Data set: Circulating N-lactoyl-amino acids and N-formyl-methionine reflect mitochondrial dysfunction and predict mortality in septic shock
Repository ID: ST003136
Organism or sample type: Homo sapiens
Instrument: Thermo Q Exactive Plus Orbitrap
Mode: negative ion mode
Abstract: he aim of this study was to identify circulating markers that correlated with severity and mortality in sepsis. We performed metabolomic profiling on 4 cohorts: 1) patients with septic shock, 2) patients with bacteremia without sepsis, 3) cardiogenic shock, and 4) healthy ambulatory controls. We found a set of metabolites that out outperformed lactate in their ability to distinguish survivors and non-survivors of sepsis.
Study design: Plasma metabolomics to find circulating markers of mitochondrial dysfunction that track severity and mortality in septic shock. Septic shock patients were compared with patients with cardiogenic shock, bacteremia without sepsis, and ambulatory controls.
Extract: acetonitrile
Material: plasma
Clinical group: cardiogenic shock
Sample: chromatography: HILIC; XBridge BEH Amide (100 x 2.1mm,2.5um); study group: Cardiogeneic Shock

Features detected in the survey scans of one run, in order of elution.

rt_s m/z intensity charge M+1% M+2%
87 166.051 5.2e5 - - -
87 187.007 4.7e5 - - -
87 307.098 4.6e5 - - -
87 287.008 4.4e5 - - -
87 206.997 4.1e5 - - -
87 415.322 3.6e5 - - -
87 239.202 3.2e5 - - -
87 415.216 2.7e5 - - -
87 343.119 2.7e5 - - -
87 190.051 2.7e5 - - -
87 305.249 2.4e5 - - -
87 385.169 2.4e5 - - -
87 573.453 2.4e5 - - -
87 575.468 2.3e5 - - -
87 107.038 2.3e5 - - -
87 319.228 2.1e5 - - -
87 555.442 1.9e5 - - -
87 82.252 1.8e5 - - -
87 82.030 1.7e5 - - -
87 155.062 1.6e5 - - -
87 595.494 1.6e5 - - -
87 235.134 1.5e5 - - -
87 326.112 1.5e5 - - -
87 142.020 1.4e5 - - -
87 212.174 1.4e5 - - -
87 321.244 1.3e5 - - -
87 208.098 1.3e5 - - -
87 178.087 1.2e5 - - -
88 267.197 8.6e5 1 21 -
88 291.125 4.4e5 2 48 -
88 79.957 3.5e5 - - -
88 593.479 3.4e5 1 49 -
88 419.208 3.0e5 - - -
88 188.002 3.0e5 - - -
88 232.059 2.7e5 - - -
88 583.256 2.7e5 - - -
88 473.364 2.6e5 - - -
88 219.139 2.3e5 - - -
88 173.987 2.1e5 - - -
88 258.044 1.8e5 - - -
